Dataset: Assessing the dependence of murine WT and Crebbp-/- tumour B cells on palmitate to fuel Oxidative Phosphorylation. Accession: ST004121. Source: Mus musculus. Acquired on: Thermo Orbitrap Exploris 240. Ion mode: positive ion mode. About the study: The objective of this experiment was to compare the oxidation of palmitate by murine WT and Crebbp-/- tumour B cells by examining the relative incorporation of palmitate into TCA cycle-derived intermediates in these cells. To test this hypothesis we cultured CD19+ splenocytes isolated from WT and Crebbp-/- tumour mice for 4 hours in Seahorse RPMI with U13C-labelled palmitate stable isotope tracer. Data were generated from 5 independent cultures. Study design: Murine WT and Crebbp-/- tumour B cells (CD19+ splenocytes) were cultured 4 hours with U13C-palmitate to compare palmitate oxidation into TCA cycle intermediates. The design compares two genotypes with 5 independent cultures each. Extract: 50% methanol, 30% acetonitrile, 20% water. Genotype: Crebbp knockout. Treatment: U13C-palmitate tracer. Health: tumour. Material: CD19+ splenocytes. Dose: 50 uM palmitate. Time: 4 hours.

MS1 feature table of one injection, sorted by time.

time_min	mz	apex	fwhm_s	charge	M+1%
8.98	632.994	5.5e4	4	-	-
8.98	102.066	5.3e4	8	-	-
8.99	185.990	1.4e5	7	-	-
8.99	611.012	1.2e5	6	-	-
8.99	591.025	1.1e5	7	-	-
8.99	780.144	8.6e4	5	-	-
8.99	264.110	5.3e4	9	-	-
9.01	569.056	1.2e6	10	1	13
9.01	212.088	4.6e5	13	-	-
9.01	205.022	1.4e5	7	-	-
9.01	732.059	1.2e5	6	-	-
9.01	221.000	1.2e5	7	-	-
9.01	488.003	1.1e5	7	-	-
9.01	734.022	9.9e4	4	-	-
9.01	241.986	7.9e4	5	-	-
9.01	538.162	6.9e4	109	-	-
9.01	262.144	6.1e4	39	-	-
9.01	227.200	6.0e4	28	-	-
9.02	164.008	5.3e5	11	-	-
9.02	327.009	1.7e5	14	-	-
9.02	364.994	1.3e5	5	-	-
9.02	635.153	1.3e5	6	-	-
9.02	468.028	6.9e4	6	-	-
9.02	516.115	6.2e4	7	-	-
9.02	146.980	5.8e4	63	-	-
9.04	305.027	8.4e5	8	-	-
9.04	710.075	6.9e5	7	1	16
9.04	220.004	3.9e5	8	-	-
9.04	851.094	3.0e5	6	-	-
9.04	325.092	2.8e5	6	-	-
9.04	446.034	1.7e5	6	-	-
9.04	462.012	1.6e5	5	-	-
9.04	631.093	1.5e5	6	-	-
9.04	375.096	1.5e5	7	-	-
9.04	587.053	1.2e5	5	-	-
9.04	728.086	1.2e5	5	-	-
9.04	730.048	1.2e5	6	-	-
9.04	320.993	1.1e5	5	-	-
9.04	235.106	7.7e4	11	-	-
9.04	603.031	7.5e4	4	-	-
